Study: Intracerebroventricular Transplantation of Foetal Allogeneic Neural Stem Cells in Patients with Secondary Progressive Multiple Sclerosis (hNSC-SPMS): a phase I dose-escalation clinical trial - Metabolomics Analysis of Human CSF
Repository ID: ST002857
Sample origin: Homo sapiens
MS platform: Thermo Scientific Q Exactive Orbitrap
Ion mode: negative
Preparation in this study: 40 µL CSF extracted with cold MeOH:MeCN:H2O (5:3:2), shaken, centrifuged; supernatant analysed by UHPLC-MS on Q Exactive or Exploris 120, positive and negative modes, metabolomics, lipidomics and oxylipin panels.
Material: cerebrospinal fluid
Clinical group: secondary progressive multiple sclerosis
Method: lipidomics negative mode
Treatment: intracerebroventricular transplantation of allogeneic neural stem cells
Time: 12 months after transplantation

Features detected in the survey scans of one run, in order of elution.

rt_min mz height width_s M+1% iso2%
0.54 276.136 9.2e3 2 - -
0.54 305.031 5.5e4 7 - -
0.54 209.067 3.9e4 12 - -
0.54 250.120 2.7e4 57 - -
0.54 243.036 2.2e4 13 - -
0.54 168.036 1.3e4 5 - -
0.54 277.016 1.2e4 4 - -
0.55 175.087 2.6e4 62 - -
0.55 223.108 2.0e4 45 - -
0.56 221.104 1.7e4 37 - -
0.57 642.981 1.3e4 6 - -
0.57 447.083 9.4e3 5 - -
0.57 181.035 4.0e4 14 - -
0.57 177.102 3.2e4 105 - -
0.57 269.013 1.7e4 40 - -
0.57 277.167 1.6e4 38 - -
0.57 138.066 1.5e4 38 - -
0.57 202.108 1.3e4 36 - -
0.57 279.147 1.1e4 30 - -
0.57 149.060 8.4e3 3 - -
0.58 197.129 4.0e4 62 - -
0.58 236.104 1.9e4 38 - -
0.58 244.109 1.1e4 28 - -
0.58 219.007 1.1e4 2 - -
0.58 294.146 1.0e4 13 - -
0.58 231.114 8.7e3 5 - -
0.59 176.082 7.5e4 56 - -
0.59 213.124 2.2e4 43 - -
0.59 189.103 1.8e4 39 - -
0.59 169.061 1.5e4 55 - -
0.59 281.151 1.5e4 35 - -
0.59 398.982 1.5e4 12 - -
0.59 351.016 1.4e4 25 - -
0.59 255.125 1.1e4 6 - -
0.59 243.135 1.0e4 34 - -
0.59 167.082 6.6e4 44 - -
0.59 156.056 1.4e4 40 - -
0.59 296.162 1.2e4 36 - -
0.60 232.120 1.3e4 27 - -
0.60 191.118 1.2e4 17 - -
0.60 228.114 1.1e4 3 - -
0.60 271.166 7.9e3 3 - -
0.61 138.055 3.4e4 107 - -
0.61 147.067 1.8e4 38 - -
0.61 143.990 1.6e4 41 - -
0.61 191.101 9.0e3 10 - -
0.62 194.082 9.3e3 2 - -
0.62 251.151 1.6e4 32 - -
0.62 200.082 1.6e4 39 - -
0.62 290.162 8.2e3 3 - -
0.63 276.136 9.2e3 3 - -
0.63 281.187 8.5e3 5 - -
0.63 202.939 8.3e3 4 - -
0.64 508.121 1.1e4 16 - -
0.64 286.934 8.9e3 8 - -
0.64 218.104 8.6e3 3 - -
0.65 304.167 1.2e4 9 - -
0.65 288.182 9.0e3 2 - -
0.65 172.051 7.3e3 4 - -
0.66 192.114 4.6e4 65 - -
0.66 210.124 3.9e4 63 - -
0.66 282.146 1.1e4 31 - -
0.66 282.183 9.0e3 2 - -
0.66 307.959 8.6e3 2 - -
0.66 203.947 8.4e3 4 - -
0.66 264.172 1.2e4 31 - -
0.66 306.183 1.1e4 26 - -
0.67 230.130 1.0e4 5 - -
0.67 189.066 7.4e3 3 - -
0.68 186.067 1.0e4 24 - -
0.68 178.977 8.5e3 4 - -
0.68 226.156 8.3e3 5 - -
0.68 746.138 8.3e3 5 - -
0.69 159.067 2.4e4 42 - -
0.69 400.998 8.4e3 5 - -
0.69 216.089 6.8e3 3 - -
0.69 184.117 9.9e3 6 - -
0.69 246.136 9.1e3 6 - -
0.70 158.892 3.6e4 46 - -
0.70 203.118 7.8e3 2 - -
0.71 302.162 1.0e4 10 - -
0.71 226.029 9.2e3 2 - -
0.71 190.062 9.0e3 3 - -
0.71 308.198 8.7e3 4 - -
0.71 194.082 8.3e3 4 - -
0.71 228.114 7.1e3 2 - -
0.72 161.082 1.1e4 20 - -
0.72 192.958 1.0e4 21 - -
0.72 320.198 9.5e3 4 - -
0.72 175.133 8.5e3 13 - -
0.72 200.173 8.3e3 4 - -
0.73 148.051 3.5e4 43 - -
0.73 200.129 1.2e4 32 - -
0.73 242.104 1.1e4 27 - -
0.73 374.045 9.8e3 6 - -
0.73 156.077 7.9e3 6 - -
0.73 299.151 7.2e3 5 - -
0.73 160.892 6.7e4 41 - -
0.73 164.895 3.8e4 48 - -
0.73 293.162 9.0e3 2 - -
0.73 226.108 8.4e3 3 - -
0.74 595.101 8.6e3 12 - -
0.74 210.133 7.4e3 4 - -
0.75 159.893 6.3e4 45 - -
0.75 305.162 1.1e4 21 - -
0.75 173.118 1.1e4 31 - -
0.75 345.035 9.7e3 5 - -
0.75 314.969 9.5e3 3 - -
0.75 210.088 8.5e3 6 - -
0.76 262.120 1.2e4 27 - -
0.76 298.177 9.1e3 3 - -
0.76 324.193 8.6e3 10 - -
0.76 182.101 9.1e3 9 - -
0.77 282.183 9.3e3 6 - -
0.77 272.151 8.0e3 5 - -
0.78 290.151 1.1e4 16 - -
0.78 228.114 1.1e4 18 - -
0.78 198.077 1.1e4 21 - -
0.78 162.893 8.8e4 54 - -
0.78 143.045 6.8e4 45 - -
0.78 187.062 1.0e4 22 - -
0.78 257.141 9.4e3 23 - -
0.78 265.131 9.4e3 11 - -
0.78 165.085 9.0e3 19 - -
0.78 238.990 9.0e3 7 - -
0.78 128.034 8.5e3 26 - -
0.79 447.082 1.0e4 16 - -
0.79 230.130 1.0e4 19 - -
0.79 169.086 9.3e3 13 - -
0.79 372.066 9.0e3 6 - -
0.79 190.062 8.1e3 2 - -
0.79 171.027 7.2e3 3 - -
0.79 318.182 7.1e3 4 - -
0.80 277.131 8.5e3 5 - -
0.80 201.103 8.5e3 5 - -
0.80 189.066 8.1e3 15 - -
0.80 212.093 8.1e3 12 - -
0.80 251.115 7.5e3 4 - -
0.80 260.116 6.9e3 3 - -
0.80 222.088 1.0e4 9 - -
0.80 172.051 7.8e3 5 - -
0.80 256.130 7.1e3 6 - -
0.81 183.102 9.5e3 10 - -
0.81 671.099 6.7e3 2 - -
0.82 184.117 9.4e3 16 - -
0.82 308.198 7.9e3 2 - -
0.82 245.130 6.9e3 3 - -
0.83 156.894 5.2e4 46 - -
0.83 198.905 1.4e4 35 - -
0.83 276.136 1.1e4 24 - -
0.83 271.228 8.0e3 3 - -
0.83 129.054 6.9e3 3 - -
0.83 207.077 9.2e3 16 - -
0.83 208.098 8.5e3 3 - -
0.83 237.044 8.1e3 4 - -
0.84 218.129 1.7e4 43 - -
0.84 165.077 1.1e4 26 - -
0.84 225.135 9.5e3 11 - -
0.84 293.162 9.4e3 14 - -
0.84 299.151 8.0e3 7 - -
0.85 163.087 7.3e4 44 - -
0.85 169.097 5.9e4 46 - -
0.85 219.088 1.0e4 23 - -
0.85 265.167 1.0e4 25 - -
0.85 271.167 9.5e3 17 - -
0.85 200.093 8.7e3 7 - -
0.85 172.087 7.4e3 7 - -
0.85 153.102 9.6e4 45 - -
0.85 176.092 1.4e4 40 - -
0.85 301.060 1.0e4 5 - -
0.85 229.119 9.9e3 15 - -
0.85 191.101 8.3e3 7 - -
0.85 285.136 8.0e3 8 - -
0.85 291.183 7.6e3 5 - -
0.86 166.993 2.1e4 38 - -
0.86 194.129 9.4e3 21 - -
0.86 137.035 9.2e3 26 - -
0.86 400.999 9.2e3 5 - -
0.86 433.019 8.2e3 6 - -
0.86 186.078 8.2e3 8 - -
0.87 153.066 4.2e4 65 - -
0.87 177.077 3.7e4 20 - -
0.87 133.040 2.4e4 52 - -
0.87 209.093 2.3e4 47 - -
0.87 131.035 1.4e4 37 - -
0.87 281.187 9.8e3 10 - -
0.87 133.076 9.3e3 19 - -
0.87 272.141 8.8e3 8 - -
0.87 136.039 8.4e3 5 - -
0.87 324.193 8.4e3 7 - -
0.87 215.140 7.9e3 7 - -
0.87 216.089 7.8e3 4 - -
0.87 237.144 7.5e3 13 - -
0.87 276.147 7.2e3 3 - -
0.87 150.066 1.1e5 52 11 -
0.87 164.082 9.6e4 61 - -
0.87 190.098 8.2e4 65 - -
0.87 127.086 4.1e4 59 - -
0.87 161.893 3.6e4 50 - -
0.87 130.040 3.4e4 69 - -
0.87 145.051 1.7e4 38 - -
0.87 170.072 1.1e4 26 - -
0.87 258.125 1.1e4 34 - -
0.87 221.093 1.1e4 12 - -
0.87 194.118 1.1e4 28 - -
0.87 213.078 9.3e3 7 - -
0.87 226.156 8.4e3 19 - -
0.87 226.108 7.7e3 6 - -
0.88 204.903 2.6e4 48 - -
0.88 178.061 1.5e4 39 - -
0.88 245.141 1.3e4 37 - -
0.88 163.050 1.0e4 13 - -
0.88 227.094 1.0e4 25 - -
0.88 246.136 8.7e3 3 - -
0.89 146.071 2.7e4 51 - -
0.89 237.871 1.2e4 19 - -
0.89 253.120 8.6e3 17 - -
0.90 182.101 8.9e3 2 - -
0.90 154.106 1.2e4 25 - -
0.90 256.866 9.1e3 11 - -
0.90 320.198 8.9e3 8 - -
0.90 133.051 7.9e3 3 - -
0.90 509.119 7.6e3 3 - -
0.90 272.151 7.2e3 4 - -
0.91 147.055 2.8e4 43 - -
0.91 264.952 1.9e4 36 - -
0.91 217.098 1.0e4 21 - -
0.91 187.108 9.8e3 26 - -
0.91 204.124 8.6e3 3 - -
0.91 162.019 6.3e3 2 - -
0.92 182.118 9.6e3 13 - -
0.92 244.155 9.4e3 13 - -
0.92 255.125 8.9e3 9 - -
0.92 298.177 8.3e3 6 - -
0.92 247.145 8.1e3 7 - -
0.92 310.178 1.1e4 32 - -
0.92 293.176 1.0e4 5 - -
0.92 188.010 9.3e3 3 - -
0.94 238.870 1.1e4 22 - -
0.94 302.162 9.4e3 13 - -
0.94 746.138 9.0e3 5 - -
0.94 211.134 8.6e3 16 - -
0.95 671.100 8.2e3 6 - -
0.96 288.182 1.1e4 4 - -
0.96 145.061 7.4e3 3 - -
0.96 202.144 7.1e3 3 - -
0.96 242.221 1.8e4 38 - -
0.96 234.872 1.1e4 18 - -
0.96 168.002 7.5e3 3 - -
0.97 203.904 1.0e4 26 - -
0.97 208.098 8.7e3 2 - -
0.97 155.070 7.0e3 4 - -
0.98 265.131 9.5e3 11 - -
0.98 298.177 8.4e3 7 - -
0.98 319.178 9.4e3 10 - -
0.98 324.193 8.0e3 3 - -
0.98 295.167 7.2e3 3 - -
0.98 230.093 7.1e3 3 - -
0.99 318.995 8.8e3 6 - -
0.99 272.141 8.3e3 5 - -
1.00 195.138 1.0e4 5 - -
1.00 203.082 7.0e3 5 - -
1.01 400.999 9.6e3 3 - -
1.01 179.071 7.5e3 3 - -
1.01 271.166 1.0e4 6 - -
1.01 375.025 9.7e3 7 - -
1.01 201.124 8.9e3 6 - -
1.01 150.074 8.6e3 13 - -
1.01 199.098 8.6e3 7 - -
1.01 232.155 7.1e3 5 - -
1.02 255.055 1.6e4 7 - -
1.02 184.010 1.3e4 31 - -
1.02 223.134 1.3e4 7 - -
1.02 399.040 1.2e4 5 - -
1.02 192.102 1.0e4 29 - -
1.02 307.178 7.1e3 5 - -
1.02 183.066 6.5e3 3 - -
1.03 257.240 1.1e4 24 - -
1.04 746.138 9.1e3 5 - -
1.04 303.183 8.7e3 14 - -
1.04 372.066 7.5e3 4 - -
1.05 240.871 1.7e4 29 - -
1.05 202.144 7.4e3 4 - -
1.06 281.187 1.2e4 10 - -
1.06 305.162 8.8e3 2 - -
1.06 129.091 7.2e3 4 - -
1.06 224.129 1.5e4 35 - -
1.06 238.892 1.0e4 15 - -
1.08 290.151 1.1e4 6 - -
1.08 466.112 1.1e4 5 - -
1.09 275.114 2.9e4 34 - -
1.09 268.167 2.2e4 2 - -
1.09 286.166 1.5e4 37 - -
1.10 167.082 6.1e4 2 - -
1.10 193.098 5.2e4 62 - -
1.10 262.156 3.8e4 54 - -
1.10 211.145 3.7e4 63 - -
1.10 170.081 2.8e4 43 - -
1.10 294.182 2.1e4 7 - -
1.10 595.100 1.8e4 2 - -
1.10 508.121 1.3e4 16 - -
1.10 194.082 1.3e4 18 - -
1.10 149.060 1.1e4 17 - -
1.11 140.071 6.7e4 46 - -
1.11 154.086 5.7e4 48 - -
1.11 188.082 5.0e4 59 - -
1.11 174.992 4.5e4 46 - -
1.11 155.082 4.4e4 62 - -
1.11 206.996 4.2e4 5 - -
1.11 151.050 4.2e4 46 - -
1.11 225.160 2.6e4 16 - -
1.11 192.981 2.3e4 5 - -
1.11 265.156 2.1e4 3 - -
1.11 164.071 2.0e4 56 - -
1.11 160.934 1.9e4 7 - -
1.11 132.044 1.7e4 59 - -
1.11 216.124 1.7e4 41 - -
1.11 394.946 1.7e4 6 - -
1.11 151.070 1.4e4 4 - -
1.11 128.034 1.2e4 7 - -
1.11 397.945 1.2e4 3 - -
1.11 187.098 1.2e4 42 - -
1.11 261.042 7.9e4 6 - -
1.11 171.138 6.0e4 53 - -
1.11 255.135 3.3e4 61 - -
1.11 322.051 3.2e4 5 - -
1.11 194.905 3.1e4 14 - -
1.11 270.146 2.6e4 21 - -
1.11 237.124 2.5e4 54 - -
1.11 177.967 1.9e4 8 - -
1.11 299.151 1.7e4 5 - -
1.11 189.006 1.7e4 9 - -
1.11 169.086 1.6e4 2 - -
1.11 522.083 1.5e4 17 - -
1.11 173.092 1.4e4 34 - -
1.11 197.154 1.2e4 4 - -
1.11 165.077 1.1e4 6 - -
1.11 137.034 1.0e4 12 - -
1.12 207.113 6.1e4 66 - -
1.12 148.076 3.3e4 45 - -
1.12 177.066 2.4e4 6 - -
1.12 218.999 2.0e4 5 - -
1.12 159.055 1.6e4 56 - -
1.12 184.108 1.4e4 42 - -
1.12 128.070 1.0e4 4 - -
1.13 238.672 1.2e5 3 - -
1.13 202.029 6.2e4 4 - -
1.13 223.678 5.8e4 3 - -
1.13 146.965 5.7e4 12 - -
1.13 222.937 4.8e4 4 - -
1.13 213.149 4.5e4 37 - -
1.13 171.102 4.5e4 61 - -
1.13 223.123 4.5e4 2 - -
1.13 224.672 3.3e4 4 - -
1.13 267.171 2.4e4 12 - -
1.13 242.140 2.1e4 16 - -
1.13 238.957 1.9e4 4 - -
1.13 198.124 1.9e4 4 - -
1.13 398.944 1.7e4 7 - -
1.13 237.044 1.7e4 13 - -
1.13 192.102 1.5e4 15 - -
1.13 143.082 1.4e4 37 - -
1.13 138.066 1.3e4 6 - -
1.13 134.060 1.2e4 46 - -
1.13 136.039 9.9e3 19 - -
1.14 186.113 2.8e4 114 - -
1.14 154.098 2.8e4 64 - -
1.14 241.156 2.5e4 27 - -
1.14 235.979 2.2e4 15 - -
1.14 400.945 1.9e4 9 - -
1.14 327.193 1.9e4 8 - -
1.14 322.062 1.8e4 3 - -
1.14 158.071 1.5e4 5 - -
1.14 189.978 1.4e4 6 - -
1.14 214.098 1.2e4 4 - -
1.14 142.040 1.0e4 5 - -
1.14 223.120 6.7e4 8 - -
1.14 160.892 5.1e4 15 - -
1.14 275.151 2.4e4 12 - -
1.14 281.249 2.2e4 12 - -
1.14 200.128 2.2e4 4 - -
1.14 195.077 1.8e4 50 - -
1.14 384.950 1.6e4 3 - -
1.14 389.291 1.6e4 4 - -
1.14 167.118 1.2e4 47 - -
1.14 160.087 9.8e3 4 - -
1.15 745.139 2.2e4 30 - -
1.15 231.134 1.7e4 22 - -
1.15 310.178 1.5e4 4 - -
1.16 184.097 3.8e4 63 - -
1.16 202.098 3.7e4 22 - -
1.16 202.903 2.0e4 49 - -
1.16 259.119 1.5e4 8 - -
1.16 381.009 1.4e4 2 - -
1.16 226.120 1.4e4 3 - -
1.16 135.055 2.9e4 58 - -
1.16 216.114 2.2e4 53 - -
1.16 281.151 2.0e4 2 - -
1.16 322.177 1.7e4 15 - -
1.16 249.124 1.5e4 2 - -
